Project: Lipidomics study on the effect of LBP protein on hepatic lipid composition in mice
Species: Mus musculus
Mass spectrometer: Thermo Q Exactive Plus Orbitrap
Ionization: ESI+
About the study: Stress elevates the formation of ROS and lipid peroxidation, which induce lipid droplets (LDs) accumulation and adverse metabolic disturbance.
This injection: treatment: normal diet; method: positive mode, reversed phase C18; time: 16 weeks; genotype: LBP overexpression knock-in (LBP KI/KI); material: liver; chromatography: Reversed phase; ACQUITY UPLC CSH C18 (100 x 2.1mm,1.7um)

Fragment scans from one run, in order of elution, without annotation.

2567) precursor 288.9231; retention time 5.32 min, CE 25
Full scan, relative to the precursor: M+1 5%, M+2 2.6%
strong (>30%): 90.978 220.935

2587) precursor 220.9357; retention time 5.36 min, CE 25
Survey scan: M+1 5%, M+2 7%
strong (>30%): 90.978

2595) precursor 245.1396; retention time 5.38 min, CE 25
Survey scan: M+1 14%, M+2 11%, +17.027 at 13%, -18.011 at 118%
strong (>30%): 97.102 125.097 189.113 245.138
medium (5-30%): 81.071 83.087 107.086 119.087 133.102 157.088 171.102 175.097 227.128 228.821

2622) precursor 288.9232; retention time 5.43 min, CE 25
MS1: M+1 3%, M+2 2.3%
strong (>30%): 90.978 220.936

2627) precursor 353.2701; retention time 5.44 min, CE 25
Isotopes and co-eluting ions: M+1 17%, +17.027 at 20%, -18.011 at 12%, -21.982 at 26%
strong (>30%): 81.071 90.977 95.086 109.102 123.118 135.117 279.233 353.274
medium (5-30%): 83.086 93.071 121.102 164.922 217.082 261.221

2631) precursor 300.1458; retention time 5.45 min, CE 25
strong (>30%): 300.146
medium (5-30%): 169.987
weak (<5%): 89.061 95.086 104.853 216.951 234.961 247.169 265.184 265.218 283.194

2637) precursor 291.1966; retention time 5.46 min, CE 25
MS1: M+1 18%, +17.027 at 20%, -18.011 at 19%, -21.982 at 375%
strong (>30%): 159.028 291.194
medium (5-30%): 90.977 123.081 164.922 165.092 193.124 222.940 245.191 263.201 273.185
weak (<5%): 107.087 208.129 210.113

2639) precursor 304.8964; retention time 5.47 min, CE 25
strong (>30%): 90.978
medium (5-30%): 97.871 106.951 128.915 137.073 150.101 187.843 206.856 227.955 227.977 236.906 287.163 299.986

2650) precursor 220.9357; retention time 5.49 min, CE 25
strong (>30%): 90.978

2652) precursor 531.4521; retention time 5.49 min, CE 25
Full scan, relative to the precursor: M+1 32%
strong (>30%): 194.116

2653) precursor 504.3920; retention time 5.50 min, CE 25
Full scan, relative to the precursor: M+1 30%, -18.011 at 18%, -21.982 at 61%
strong (>30%): 213.113 231.123 313.274 469.356
medium (5-30%): 110.930 157.013 341.270 383.969 425.344

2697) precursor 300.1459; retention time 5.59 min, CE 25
strong (>30%): 300.146
medium (5-30%): 169.987
weak (<5%): 83.087 89.061 106.066 133.086 137.014 247.169 283.188

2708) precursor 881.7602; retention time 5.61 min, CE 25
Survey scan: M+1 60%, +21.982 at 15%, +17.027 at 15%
strong (>30%): 881.759
medium (5-30%): 577.522 579.534 580.542 599.503 625.519
weak (<5%): 95.086 147.061 184.074 590.859 607.572 608.576

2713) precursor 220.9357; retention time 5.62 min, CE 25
strong (>30%): 90.978

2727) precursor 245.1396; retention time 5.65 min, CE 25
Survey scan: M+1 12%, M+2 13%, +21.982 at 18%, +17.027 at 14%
strong (>30%): 97.102 125.097 189.113 245.138
medium (5-30%): 81.071 83.086 107.087 133.102 135.081 143.070 161.133 171.103 227.128 228.824

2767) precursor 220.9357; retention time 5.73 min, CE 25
strong (>30%): 90.978

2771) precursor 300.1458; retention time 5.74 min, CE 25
strong (>30%): 300.146
medium (5-30%): 169.987
weak (<5%): 76.059 78.023 89.061 95.086 110.928 133.087 171.131 265.182 265.216 292.021

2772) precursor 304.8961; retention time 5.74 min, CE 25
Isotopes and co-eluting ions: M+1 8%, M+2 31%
strong (>30%): 90.978
medium (5-30%): 85.896 106.952 236.908 292.913

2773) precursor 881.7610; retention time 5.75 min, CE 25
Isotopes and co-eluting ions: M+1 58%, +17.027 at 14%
strong (>30%): 881.759
medium (5-30%): 579.537 580.538 599.504 608.573 625.521
weak (<5%): 83.086 97.971 184.075 190.812 328.022 577.528 603.536 607.567

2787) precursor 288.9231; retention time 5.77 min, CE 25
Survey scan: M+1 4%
strong (>30%): 90.978 220.936

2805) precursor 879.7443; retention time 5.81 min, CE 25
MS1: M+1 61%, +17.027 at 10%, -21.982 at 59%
strong (>30%): 879.742
medium (5-30%): 577.516 578.520 579.529 580.536 597.489 605.549 606.554 623.500
weak (<5%): 184.075 202.933 252.160 393.908 599.508

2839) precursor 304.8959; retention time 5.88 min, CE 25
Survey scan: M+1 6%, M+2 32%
strong (>30%): 90.977
medium (5-30%): 95.873 106.951 236.909

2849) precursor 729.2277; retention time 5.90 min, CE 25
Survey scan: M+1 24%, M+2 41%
strong (>30%): 144.875 226.856 551.508 588.289 628.831

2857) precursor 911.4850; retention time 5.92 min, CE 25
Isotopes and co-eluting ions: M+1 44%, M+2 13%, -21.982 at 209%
strong (>30%): 911.484
medium (5-30%): 509.206 527.216
weak (<5%): 124.939 176.994 198.976 227.862 227.885 373.213 385.276 484.858 506.779 583.245 623.989

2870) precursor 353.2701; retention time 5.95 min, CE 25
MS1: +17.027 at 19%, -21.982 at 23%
strong (>30%): 80.949 81.071 95.086 109.102 121.102 123.118 217.081 261.221 279.233 353.275
medium (5-30%): 90.977 164.922 222.940 251.237

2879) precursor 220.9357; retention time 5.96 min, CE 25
strong (>30%): 90.978

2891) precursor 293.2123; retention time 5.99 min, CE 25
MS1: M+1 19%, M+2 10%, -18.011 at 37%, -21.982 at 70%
strong (>30%): 275.202 293.211
medium (5-30%): 81.071 90.978 93.071 95.086 109.102 119.087 123.081 133.102 149.097 224.930 247.206 257.191

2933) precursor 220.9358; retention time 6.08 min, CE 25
strong (>30%): 90.978

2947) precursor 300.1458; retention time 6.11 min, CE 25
strong (>30%): 300.146
weak (<5%): 89.060 109.102 110.921 133.087 169.987 216.953 234.962 236.978 265.179 265.218 297.079

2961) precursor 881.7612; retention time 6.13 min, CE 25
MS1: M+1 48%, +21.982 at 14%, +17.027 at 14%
strong (>30%): 881.759
medium (5-30%): 579.534 580.541 599.504 625.520
weak (<5%): 97.971 110.919 137.044 340.930 342.130 577.525 603.544 607.566 660.624

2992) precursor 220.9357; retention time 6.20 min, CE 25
strong (>30%): 90.978

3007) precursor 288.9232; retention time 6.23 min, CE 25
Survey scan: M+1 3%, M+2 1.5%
strong (>30%): 90.978 220.935

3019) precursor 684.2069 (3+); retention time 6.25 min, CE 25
strong (>30%): 355.071 359.030 429.090
medium (5-30%): 91.058 167.057 221.086 225.044 239.095 299.063 418.998 684.207
weak (<5%): 285.010

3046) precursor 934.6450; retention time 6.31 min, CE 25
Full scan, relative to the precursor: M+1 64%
strong (>30%): 415.177 471.239 527.303 563.231 581.240 619.293 637.303 675.356 731.418
medium (5-30%): 219.175 583.364 639.432 693.363 843.532

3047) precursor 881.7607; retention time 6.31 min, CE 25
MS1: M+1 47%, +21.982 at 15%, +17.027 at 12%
strong (>30%): 881.759
medium (5-30%): 577.525 579.538 580.547 599.497 608.572 625.520
weak (<5%): 95.087 97.971 342.174 574.467 603.541 607.570

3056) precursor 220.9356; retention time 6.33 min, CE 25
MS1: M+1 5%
strong (>30%): 90.978

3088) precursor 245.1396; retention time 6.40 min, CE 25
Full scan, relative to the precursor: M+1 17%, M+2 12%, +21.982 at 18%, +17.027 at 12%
strong (>30%): 97.102 125.097 189.113 245.138
medium (5-30%): 83.087 95.087 107.086 111.082 135.082 139.076 161.134 171.102 203.129 227.128

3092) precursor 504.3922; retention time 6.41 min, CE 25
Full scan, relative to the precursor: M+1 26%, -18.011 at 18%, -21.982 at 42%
strong (>30%): 231.123 313.275 469.354
medium (5-30%): 175.097 213.114 305.083 403.360 447.897

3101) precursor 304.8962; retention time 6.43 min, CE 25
strong (>30%): 90.978
medium (5-30%): 106.952 164.920 236.909 287.165
weak (<5%): 107.086 135.026

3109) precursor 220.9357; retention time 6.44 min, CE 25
strong (>30%): 90.978

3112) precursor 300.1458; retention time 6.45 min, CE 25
strong (>30%): 300.146
weak (<5%): 81.071 89.061 95.086 133.086 134.070 169.986 213.113 228.999 234.961 265.183 265.215

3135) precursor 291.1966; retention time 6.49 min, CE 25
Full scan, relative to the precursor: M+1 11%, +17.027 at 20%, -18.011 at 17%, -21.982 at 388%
strong (>30%): 159.029 291.196
medium (5-30%): 90.978 95.858 164.921 165.091 222.880 222.939 245.191 263.200 272.800 273.186 279.157
weak (<5%): 175.112

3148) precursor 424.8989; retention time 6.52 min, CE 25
strong (>30%): 90.978 220.935 288.923
medium (5-30%): 89.061 133.087 164.923 197.213 239.150 347.914 356.849 423.252

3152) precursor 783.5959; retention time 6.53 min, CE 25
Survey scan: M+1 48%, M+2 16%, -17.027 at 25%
strong (>30%): 126.023 337.255 462.269 480.279
medium (5-30%): 184.074 319.243 355.263 498.291 678.290
weak (<5%): 461.165 695.813

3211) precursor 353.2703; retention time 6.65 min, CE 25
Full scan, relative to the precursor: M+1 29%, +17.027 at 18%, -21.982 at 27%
strong (>30%): 80.949 81.071 90.978 95.087 109.102 121.102 123.118 135.118 164.922 261.222 279.234 293.213 306.909 353.275

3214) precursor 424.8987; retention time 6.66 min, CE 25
strong (>30%): 90.978 220.936 288.923
medium (5-30%): 89.060 110.913 133.087 164.922 168.000 231.280 239.149 347.343 376.101

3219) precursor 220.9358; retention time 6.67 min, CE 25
strong (>30%): 90.978

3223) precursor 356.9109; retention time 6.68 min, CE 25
strong (>30%): 90.977 220.935 288.923
medium (5-30%): 95.086 110.919 226.953 265.255 306.903 311.295

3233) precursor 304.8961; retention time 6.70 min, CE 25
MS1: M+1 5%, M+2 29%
strong (>30%): 90.978
medium (5-30%): 236.908
weak (<5%): 106.951 164.922 285.747

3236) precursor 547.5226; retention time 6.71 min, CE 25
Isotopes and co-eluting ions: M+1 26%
strong (>30%): 210.186 227.213
medium (5-30%): 530.494
weak (<5%): 210.209 481.815

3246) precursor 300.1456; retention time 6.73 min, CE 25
strong (>30%): 300.145
weak (<5%): 110.929 133.086 169.986 229.123 265.178

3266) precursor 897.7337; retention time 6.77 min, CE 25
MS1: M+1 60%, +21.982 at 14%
strong (>30%): 78.052 111.937 229.162 430.782 897.725

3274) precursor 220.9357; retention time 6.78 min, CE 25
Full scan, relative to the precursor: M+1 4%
strong (>30%): 90.978
weak (<5%): 175.112

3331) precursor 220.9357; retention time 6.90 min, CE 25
strong (>30%): 90.978

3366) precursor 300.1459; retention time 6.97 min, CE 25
strong (>30%): 300.146
weak (<5%): 75.034 81.070 89.060 123.117 133.087 149.908 169.987 228.984 234.962 247.171 265.182 265.217 283.185

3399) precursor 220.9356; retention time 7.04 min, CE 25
strong (>30%): 90.978

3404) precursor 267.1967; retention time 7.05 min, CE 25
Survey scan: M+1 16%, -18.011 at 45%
strong (>30%): 249.186 267.196
medium (5-30%): 81.071 93.071 95.086 109.102 121.102 123.081 133.102 137.096 147.118 203.180 221.190 239.202

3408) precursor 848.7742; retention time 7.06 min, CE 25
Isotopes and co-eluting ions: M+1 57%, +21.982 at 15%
strong (>30%): 184.074 549.490 575.507 577.531
medium (5-30%): 145.988 151.170 248.279

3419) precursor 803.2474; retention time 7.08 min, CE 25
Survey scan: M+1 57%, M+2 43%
strong (>30%): 184.074
medium (5-30%): 86.097

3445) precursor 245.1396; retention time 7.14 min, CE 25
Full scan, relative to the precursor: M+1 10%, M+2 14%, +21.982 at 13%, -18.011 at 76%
strong (>30%): 97.102 125.097 189.113 245.138
medium (5-30%): 83.087 107.087 111.082 121.102 133.102 135.081 139.075 161.134 171.103 227.130

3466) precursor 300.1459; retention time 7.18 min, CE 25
strong (>30%): 300.146
weak (<5%): 78.059 89.061 93.129 133.087 169.987 229.976 246.231 258.178 265.182 283.180

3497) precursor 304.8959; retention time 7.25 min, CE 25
strong (>30%): 90.978
medium (5-30%): 106.952 236.908 287.164

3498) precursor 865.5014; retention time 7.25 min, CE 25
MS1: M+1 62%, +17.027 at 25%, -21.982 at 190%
strong (>30%): 865.500
medium (5-30%): 509.207 527.215
weak (<5%): 110.918 171.108 179.226 230.062 240.020 414.281 443.210 463.227 481.232 634.230

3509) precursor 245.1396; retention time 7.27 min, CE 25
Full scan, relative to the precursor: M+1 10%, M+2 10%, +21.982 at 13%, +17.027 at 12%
strong (>30%): 97.102 125.097 189.113 245.138
medium (5-30%): 83.086 107.087 129.055 133.102 135.117 147.118 153.091 161.133 171.102 227.128

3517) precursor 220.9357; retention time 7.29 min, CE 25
strong (>30%): 90.978

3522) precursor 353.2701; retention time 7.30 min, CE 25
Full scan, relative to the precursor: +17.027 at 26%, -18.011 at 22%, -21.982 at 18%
strong (>30%): 81.071 90.977 95.086 109.102 121.102 135.118 217.082 233.228 279.232 353.268
medium (5-30%): 80.949 83.086 293.212 297.274

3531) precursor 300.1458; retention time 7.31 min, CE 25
strong (>30%): 300.146
weak (<5%): 79.037 89.060 97.102 109.102 110.919 133.087 169.986 227.286 234.962 247.169 265.217

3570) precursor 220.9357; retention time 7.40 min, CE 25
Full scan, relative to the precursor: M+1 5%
strong (>30%): 90.978

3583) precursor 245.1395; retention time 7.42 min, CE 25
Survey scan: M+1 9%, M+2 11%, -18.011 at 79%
strong (>30%): 97.102 125.097 189.113 245.138
medium (5-30%): 83.087 107.086 133.102 147.118 161.133 171.103 185.081 203.130 227.129 228.748

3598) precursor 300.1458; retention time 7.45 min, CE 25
strong (>30%): 300.146
weak (<5%): 76.010 89.061 95.086 164.991 169.986 231.135 265.181 265.214 269.826

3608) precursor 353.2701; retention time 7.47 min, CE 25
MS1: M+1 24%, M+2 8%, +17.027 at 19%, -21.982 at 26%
strong (>30%): 80.949 81.071 90.977 95.086 109.102 121.102 123.117 135.117 164.921 217.082 226.993 261.222 279.233 293.213

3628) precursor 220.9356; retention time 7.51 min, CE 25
strong (>30%): 90.978

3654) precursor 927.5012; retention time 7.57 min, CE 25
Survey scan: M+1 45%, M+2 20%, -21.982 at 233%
strong (>30%): 286.991 927.501
weak (<5%): 305.002

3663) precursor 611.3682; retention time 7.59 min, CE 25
strong (>30%): 355.071 356.072 499.242 555.304
medium (5-30%): 91.058 239.096 240.097 285.011 286.011 299.063 300.064 374.080 443.179 611.366

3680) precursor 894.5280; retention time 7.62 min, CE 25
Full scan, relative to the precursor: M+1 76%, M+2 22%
strong (>30%): 643.473 767.467 826.540
medium (5-30%): 86.097 146.982 621.490
weak (<5%): 550.332

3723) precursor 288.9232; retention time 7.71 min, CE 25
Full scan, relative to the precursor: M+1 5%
strong (>30%): 90.978 220.935

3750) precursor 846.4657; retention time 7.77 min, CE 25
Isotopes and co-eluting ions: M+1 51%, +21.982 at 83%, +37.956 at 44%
strong (>30%): 367.196 759.431
medium (5-30%): 184.074 223.972 503.189

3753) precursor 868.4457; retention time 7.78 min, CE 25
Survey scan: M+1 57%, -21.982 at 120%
strong (>30%): 540.203 612.204 781.417
medium (5-30%): 543.179 868.447
weak (<5%): 184.073 471.179

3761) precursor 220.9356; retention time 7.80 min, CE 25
strong (>30%): 90.978

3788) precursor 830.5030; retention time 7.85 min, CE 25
strong (>30%): 184.074
medium (5-30%): 86.097

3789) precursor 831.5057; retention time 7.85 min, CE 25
strong (>30%): 184.074
medium (5-30%): 86.097 185.077

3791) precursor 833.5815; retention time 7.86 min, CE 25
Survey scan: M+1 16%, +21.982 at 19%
strong (>30%): 184.074 185.078
medium (5-30%): 86.097 186.079 833.588

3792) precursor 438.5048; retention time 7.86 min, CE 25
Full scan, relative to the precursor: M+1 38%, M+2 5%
strong (>30%): 438.505
weak (<5%): 89.061 133.086 228.756 239.151

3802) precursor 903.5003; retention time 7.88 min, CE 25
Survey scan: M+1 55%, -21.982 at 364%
strong (>30%): 286.991 903.500
weak (<5%): 305.002

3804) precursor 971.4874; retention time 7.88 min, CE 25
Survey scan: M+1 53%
strong (>30%): 286.991 903.500
medium (5-30%): 308.973

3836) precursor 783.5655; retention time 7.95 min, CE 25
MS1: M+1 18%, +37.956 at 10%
strong (>30%): 184.074 185.078
medium (5-30%): 86.097 186.079 783.570

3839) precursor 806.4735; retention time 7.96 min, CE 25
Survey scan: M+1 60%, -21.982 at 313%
strong (>30%): 184.074 806.472
medium (5-30%): 86.097 167.980 185.078 373.213 487.224 552.249

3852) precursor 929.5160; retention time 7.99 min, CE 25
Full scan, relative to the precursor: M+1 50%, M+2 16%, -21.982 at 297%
strong (>30%): 286.991 929.516
medium (5-30%): 305.002

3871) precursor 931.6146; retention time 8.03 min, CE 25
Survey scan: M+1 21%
strong (>30%): 286.991 339.291 626.526
medium (5-30%): 95.086 203.180 287.996 288.996 340.294 625.523
weak (<5%): 81.071 109.102 320.967

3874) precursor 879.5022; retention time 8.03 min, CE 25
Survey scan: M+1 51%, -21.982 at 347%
strong (>30%): 286.991 879.501
medium (5-30%): 305.002

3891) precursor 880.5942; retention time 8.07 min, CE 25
strong (>30%): 286.991 575.506
medium (5-30%): 184.074 287.995
weak (<5%): 81.071 95.086
